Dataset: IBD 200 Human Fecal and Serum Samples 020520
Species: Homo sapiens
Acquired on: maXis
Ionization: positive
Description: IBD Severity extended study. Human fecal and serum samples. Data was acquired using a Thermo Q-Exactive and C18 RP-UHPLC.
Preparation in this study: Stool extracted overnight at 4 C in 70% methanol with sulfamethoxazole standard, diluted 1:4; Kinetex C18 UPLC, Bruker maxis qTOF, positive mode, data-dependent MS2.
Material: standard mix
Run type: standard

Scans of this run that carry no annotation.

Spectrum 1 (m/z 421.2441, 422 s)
Peak m/z;Intensity
95.053;210
123.040;245
146.981;338
221.057;476
321.145;1000
322.142;317
419.204;154
419.312;168

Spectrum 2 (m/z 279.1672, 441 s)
Peak m/z;Intensity
91.054;45
121.028;306
149.023;1000
150.027;169

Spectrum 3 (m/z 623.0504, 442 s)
Peak m/z;Intensity
289.941;71
331.953;103
351.962;89
393.970;229
413.978;115
415.973;142
455.988;100
457.979;46
475.994;162
477.990;329
540.007;1000
541.006;139
558.018;276
559.017;65

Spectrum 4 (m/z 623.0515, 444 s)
Peak m/z;Intensity
269.935;51
289.945;51
329.956;78
331.955;97
393.969;216
413.976;104
415.973;117
455.987;237
475.990;217
477.989;346
540.008;1000
541.006;132
558.016;365

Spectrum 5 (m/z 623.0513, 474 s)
Peak m/z;Intensity
289.944;67
331.950;76
351.961;58
353.955;67
393.970;209
413.977;113
415.974;148
455.987;229
457.985;83
475.997;225
477.988;311
540.007;1000
541.005;145
558.016;299

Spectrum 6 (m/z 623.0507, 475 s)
Peak m/z;Intensity
290.930;52
291.938;61
331.953;94
353.959;61
393.971;184
413.980;101
415.976;83
455.987;183
475.994;218
477.990;350
478.987;60
540.005;1000
541.013;119
558.016;305

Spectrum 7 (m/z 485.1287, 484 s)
Peak m/z;Intensity
123.043;683
164.077;802
169.048;644
216.923;564
237.111;832
295.154;634
483.221;931
483.257;1000

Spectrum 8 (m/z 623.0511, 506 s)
Peak m/z;Intensity
289.947;54
331.953;51
351.963;54
393.973;162
413.976;108
415.969;86
455.991;102
457.980;62
475.993;114
477.990;270
540.005;1000
541.005;99
558.015;301
559.022;62

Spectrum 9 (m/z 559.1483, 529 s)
Peak m/z;Intensity
90.976;582
137.058;787
179.105;573
209.086;631
216.924;961
226.952;660
237.111;1000
287.013;553
501.370;563

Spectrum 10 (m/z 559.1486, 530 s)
Peak m/z;Intensity
123.040;783
132.986;442
137.057;970
158.961;1000
209.073;496
218.923;620
225.080;457
226.947;566
237.113;566
279.112;566
283.260;496
431.351;744

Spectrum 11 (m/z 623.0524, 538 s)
Peak m/z;Intensity
125.992;44
331.957;83
351.961;68
393.968;148
413.975;146
415.970;123
455.985;189
457.987;93
475.994;184
477.988;307
478.997;57
540.005;1000
541.008;155
558.019;266

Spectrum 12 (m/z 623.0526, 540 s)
Peak m/z;Intensity
123.041;42
289.945;67
331.954;130
351.959;56
393.970;180
413.976;171
415.973;113
455.989;162
457.987;62
475.991;157
477.991;348
540.004;1000
541.009;125
558.019;342

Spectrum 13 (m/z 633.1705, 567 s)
Peak m/z;Intensity
123.043;567
124.046;345
158.964;498
163.071;384
200.960;384
223.059;483
225.071;315
226.950;1000
239.088;370
242.847;365
255.119;301
310.847;330
499.292;301
631.483;365

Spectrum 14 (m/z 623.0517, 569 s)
Peak m/z;Intensity
184.888;86
226.950;141
274.934;78
329.960;89
393.970;249
413.981;141
415.975;169
455.989;280
457.992;86
475.992;354
477.989;538
540.007;1000
541.001;200
558.019;317

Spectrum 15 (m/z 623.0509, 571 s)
Peak m/z;Intensity
158.963;69
226.950;79
331.959;98
393.971;183
394.969;72
413.979;102
415.971;234
455.990;127
457.985;65
475.993;225
477.991;362
540.007;1000
541.010;86
558.012;415

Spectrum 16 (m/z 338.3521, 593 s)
Peak m/z;Intensity
69.070;802
79.054;302
81.070;462
83.085;1000
93.070;491
95.085;521
97.065;521
97.101;696
100.076;446
107.085;467
109.101;309
111.080;291
121.101;384
135.116;449

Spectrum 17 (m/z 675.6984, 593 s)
Peak m/z;Intensity
83.085;49
97.101;42
114.092;34
121.102;42
128.108;36
149.132;42
163.147;39
198.185;41
303.305;135
321.316;275
322.317;53
338.341;1000
339.345;282
340.345;37

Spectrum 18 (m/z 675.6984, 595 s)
Peak m/z;Intensity
95.086;55
97.101;116
100.076;50
111.118;67
114.092;52
135.118;63
149.134;51
163.148;51
303.304;126
304.307;57
321.316;283
322.318;70
338.341;1000
339.346;276

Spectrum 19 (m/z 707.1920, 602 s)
Peak m/z;Intensity
137.061;622
181.081;578
197.078;470
200.950;870
207.108;389
209.115;406
211.093;432
213.050;400
216.922;665
226.950;1000
237.114;573
267.118;573
305.134;406
381.186;406

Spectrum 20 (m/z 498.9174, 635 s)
Peak m/z;Intensity
90.977;275
123.043;102
137.057;153
158.964;662
163.073;84
179.066;81
181.084;135
195.098;132
197.081;113
226.952;1000
235.130;78
237.110;97
251.123;92
497.233;188

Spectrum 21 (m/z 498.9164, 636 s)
Peak m/z;Intensity
90.976;264
123.042;184
137.057;83
158.963;468
181.080;91
195.097;121
197.078;229
226.951;1000
251.124;106
253.104;96
281.133;83
309.171;103
497.229;200
497.272;183

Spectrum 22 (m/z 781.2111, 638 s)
Peak m/z;Intensity
158.966;421
193.084;236
209.077;274
216.922;673
218.922;324
225.075;267
226.953;1000
228.959;239
237.117;324
337.156;359
352.899;384
371.100;261
385.184;229
439.873;239

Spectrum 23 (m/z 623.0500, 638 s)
Peak m/z;Intensity
158.964;179
179.103;121
209.077;118
216.920;132
226.952;249
353.963;143
393.966;123
415.978;165
455.990;219
475.996;234
477.992;318
540.006;1000
541.008;170
558.017;328

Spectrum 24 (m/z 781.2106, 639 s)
Peak m/z;Intensity
78.975;191
123.040;448
158.962;201
200.955;287
209.084;228
216.922;456
226.950;1000
237.113;196
237.146;193
253.100;245
279.118;386
410.855;225
509.243;225
779.394;275

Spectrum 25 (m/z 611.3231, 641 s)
Peak m/z;Intensity
64.978;130
90.976;67
123.039;178
163.071;89
164.079;123
179.068;67
195.099;74
200.951;1000
226.949;143
251.129;68
267.117;100
279.156;68
609.331;377
611.329;97

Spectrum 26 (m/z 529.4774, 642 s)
Peak m/z;Intensity
90.977;468
123.042;295
125.019;159
137.055;188
158.966;917
162.997;171
191.066;173
197.078;181
200.950;449
226.951;1000
237.110;176
277.180;166
397.185;224
527.441;666

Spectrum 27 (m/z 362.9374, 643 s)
Peak m/z;Intensity
90.976;1000
121.096;50
123.040;95
158.964;868
179.101;49
181.082;51
226.951;282
235.050;63
295.115;148
305.145;59
307.152;50
361.154;110
361.231;108
361.275;69

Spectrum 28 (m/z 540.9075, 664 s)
Peak m/z;Intensity
123.041;120
197.075;112
200.952;1000
216.926;99
218.923;125
223.092;113
226.950;85
235.126;99
311.143;94
336.927;237
349.191;81
538.263;136
539.249;134
539.315;128

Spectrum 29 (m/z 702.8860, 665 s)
Peak m/z;Intensity
158.967;169
181.086;123
200.949;82
209.082;99
216.923;136
225.070;75
226.951;1000
251.120;110
265.104;75
362.929;114
430.918;93
699.413;91
699.495;157
699.558;75

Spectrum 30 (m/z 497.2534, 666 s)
Peak m/z;Intensity
90.977;1000
122.032;109
123.042;242
158.964;947
165.051;109
181.083;108
193.083;132
209.079;153
221.118;97
226.951;383
237.112;140
253.104;119
311.145;92
336.798;94

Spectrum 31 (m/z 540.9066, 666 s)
Peak m/z;Intensity
83.061;83
123.041;158
158.965;131
181.085;109
200.953;1000
221.115;94
223.091;114
226.954;148
235.133;99
237.110;83
238.120;88
309.143;81
336.924;175
539.279;195

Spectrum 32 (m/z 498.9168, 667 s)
Peak m/z;Intensity
83.061;45
90.977;227
123.042;97
137.059;87
158.962;256
184.887;52
193.084;59
221.115;84
226.951;1000
237.107;76
295.160;57
351.178;45
497.228;92
497.272;79

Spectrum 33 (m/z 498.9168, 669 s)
Peak m/z;Intensity
90.975;160
123.042;130
137.056;99
158.964;393
181.084;87
197.079;52
223.094;64
226.951;1000
237.109;65
251.088;45
295.156;79
311.150;40
497.233;96
497.272;111

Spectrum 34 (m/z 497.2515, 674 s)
Peak m/z;Intensity
83.061;112
90.976;1000
121.062;165
123.041;165
123.079;51
158.964;570
181.086;60
195.100;57
226.954;203
237.110;68
251.124;62
252.133;49
253.146;63
318.793;52

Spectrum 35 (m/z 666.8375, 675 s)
Peak m/z;Intensity
197.082;114
200.957;73
211.096;69
226.952;1000
253.104;76
294.939;95
295.146;66
336.929;70
362.923;183
369.152;69
381.182;75
663.467;65
664.365;74
664.457;118

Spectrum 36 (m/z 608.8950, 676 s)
Peak m/z;Intensity
90.976;75
121.062;76
123.041;172
158.962;144
165.087;69
169.044;76
181.078;88
193.083;104
200.951;1000
216.923;182
226.952;139
295.151;82
336.928;256
607.322;83

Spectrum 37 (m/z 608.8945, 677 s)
Peak m/z;Intensity
64.979;133
137.060;119
177.087;62
181.083;71
193.083;102
197.076;68
200.952;1000
226.953;144
237.108;80
277.145;73
293.169;65
323.155;70
336.929;120
363.181;62

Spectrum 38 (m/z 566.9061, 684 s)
Peak m/z;Intensity
90.977;197
158.963;426
163.072;66
179.102;63
193.084;98
197.073;81
209.079;88
211.093;64
226.951;1000
251.122;61
293.143;63
305.092;62
311.299;122
565.335;101

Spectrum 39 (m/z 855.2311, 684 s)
Peak m/z;Intensity
195.095;269
216.926;412
226.953;1000
235.130;244
294.940;305
311.149;305
362.942;383
373.142;247
378.919;376
382.212;244
420.881;240
422.880;237
514.895;427
582.878;294

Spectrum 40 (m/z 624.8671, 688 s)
Peak m/z;Intensity
90.976;42
158.964;33
216.923;73
226.951;89
413.975;36
477.989;32
540.004;125
558.014;40
622.029;1000
623.034;171

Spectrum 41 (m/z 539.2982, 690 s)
Peak m/z;Intensity
90.976;132
123.041;177
158.963;105
179.071;146
197.071;72
200.952;1000
205.086;73
216.924;102
226.951;120
237.108;265
239.088;81
251.122;88
293.133;99
537.266;99

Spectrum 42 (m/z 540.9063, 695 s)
Peak m/z;Intensity
123.042;152
177.091;55
181.085;50
200.952;1000
209.077;56
216.922;55
237.111;111
277.136;58
296.156;46
309.173;46
336.926;344
337.168;52
404.913;60
539.273;140

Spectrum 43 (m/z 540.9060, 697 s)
Peak m/z;Intensity
123.039;120
181.090;68
200.952;1000
209.074;80
216.922;164
222.121;75
226.950;87
235.133;76
237.110;99
265.103;72
295.155;146
336.929;229
538.268;127
539.283;171

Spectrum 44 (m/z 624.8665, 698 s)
Peak m/z;Intensity
216.921;65
226.949;83
475.991;38
477.991;55
540.005;117
558.017;38
622.028;1000
623.033;149

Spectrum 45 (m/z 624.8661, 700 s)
Peak m/z;Intensity
123.041;31
158.963;59
216.922;66
226.952;97
415.969;32
455.982;30
475.992;39
477.986;59
540.008;163
558.019;70
622.026;1000
623.029;200

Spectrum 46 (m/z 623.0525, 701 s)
Peak m/z;Intensity
90.977;112
123.040;200
158.963;250
177.086;114
200.951;111
216.923;550
218.917;160
226.952;1000
227.952;147
393.969;132
455.986;199
477.992;352
540.010;769
558.011;257

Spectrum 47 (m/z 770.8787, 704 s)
Peak m/z;Intensity
132.987;70
158.961;105
164.083;89
216.921;82
218.918;72
226.951;1000
237.110;71
251.124;80
287.128;70
294.941;70
325.163;71
326.899;76
362.924;309
430.909;168

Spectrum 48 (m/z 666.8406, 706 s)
Peak m/z;Intensity
90.976;104
123.042;216
137.056;83
158.963;139
193.082;84
200.953;257
216.922;167
226.951;1000
237.109;92
253.101;131
295.152;92
336.927;140
362.924;116
394.888;85

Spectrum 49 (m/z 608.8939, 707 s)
Peak m/z;Intensity
123.043;218
158.964;120
166.056;65
179.104;57
181.087;105
197.079;64
200.951;1000
201.954;68
218.920;125
219.027;77
226.950;123
311.146;61
336.925;225
337.928;76

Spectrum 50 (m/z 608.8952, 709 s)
Peak m/z;Intensity
64.975;61
123.045;98
193.087;79
200.951;1000
226.950;160
237.116;78
267.119;52
307.147;61
311.149;59
336.930;135
337.928;51
479.224;50
605.416;65
607.326;54

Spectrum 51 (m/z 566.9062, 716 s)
Peak m/z;Intensity
90.974;71
121.061;63
123.040;118
158.963;507
162.999;63
179.066;109
193.087;81
209.076;65
226.951;1000
227.953;82
253.106;61
253.140;60
295.147;62
365.202;59

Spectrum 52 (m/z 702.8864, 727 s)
Peak m/z;Intensity
90.978;51
123.041;119
158.964;199
179.104;55
200.953;136
216.923;74
226.951;1000
227.962;60
249.116;50
362.926;132
363.928;54
430.913;133
699.587;50
701.359;61

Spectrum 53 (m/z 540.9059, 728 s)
Peak m/z;Intensity
123.042;81
137.058;76
151.073;66
153.051;57
179.069;77
200.952;1000
216.922;122
226.950;127
237.110;63
251.128;99
253.138;65
336.923;78
351.179;67
539.280;145

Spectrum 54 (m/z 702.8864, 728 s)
Peak m/z;Intensity
90.977;78
158.963;163
181.075;46
195.098;59
200.952;76
216.926;60
226.951;1000
237.110;80
238.113;64
271.113;78
336.929;55
362.929;117
430.918;87
599.591;46

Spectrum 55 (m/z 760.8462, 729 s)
Peak m/z;Intensity
158.964;197
197.078;84
200.952;234
216.923;258
218.921;96
226.952;1000
279.121;97
294.937;77
352.896;201
354.898;129
362.930;156
420.889;195
422.881;85
430.914;113

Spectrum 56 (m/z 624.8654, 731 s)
Peak m/z;Intensity
123.042;65
158.962;48
216.923;71
218.918;37
226.951;107
477.987;36
540.009;130
558.019;36
622.029;1000
623.031;201

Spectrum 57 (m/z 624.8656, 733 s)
Peak m/z;Intensity
90.976;48
158.963;58
216.923;81
226.953;123
475.998;31
477.989;42
540.005;97
622.029;1000
623.031;155

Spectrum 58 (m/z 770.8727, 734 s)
Peak m/z;Intensity
103.013;103
200.956;103
216.923;76
221.077;61
226.952;1000
294.944;73
295.155;64
311.156;63
333.144;67
362.924;333
404.913;65
430.913;82
712.633;61
767.730;92

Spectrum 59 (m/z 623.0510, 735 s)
Peak m/z;Intensity
90.977;165
123.041;252
158.964;229
200.953;140
216.923;347
226.952;664
237.109;239
331.960;135
393.971;156
413.981;147
455.989;166
477.991;238
540.005;1000
558.033;136

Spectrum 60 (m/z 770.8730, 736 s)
Peak m/z;Intensity
123.043;62
137.056;78
158.963;121
181.082;61
200.951;116
209.079;87
216.922;109
226.953;1000
255.127;57
294.936;85
325.122;69
336.933;90
362.927;317
430.912;292
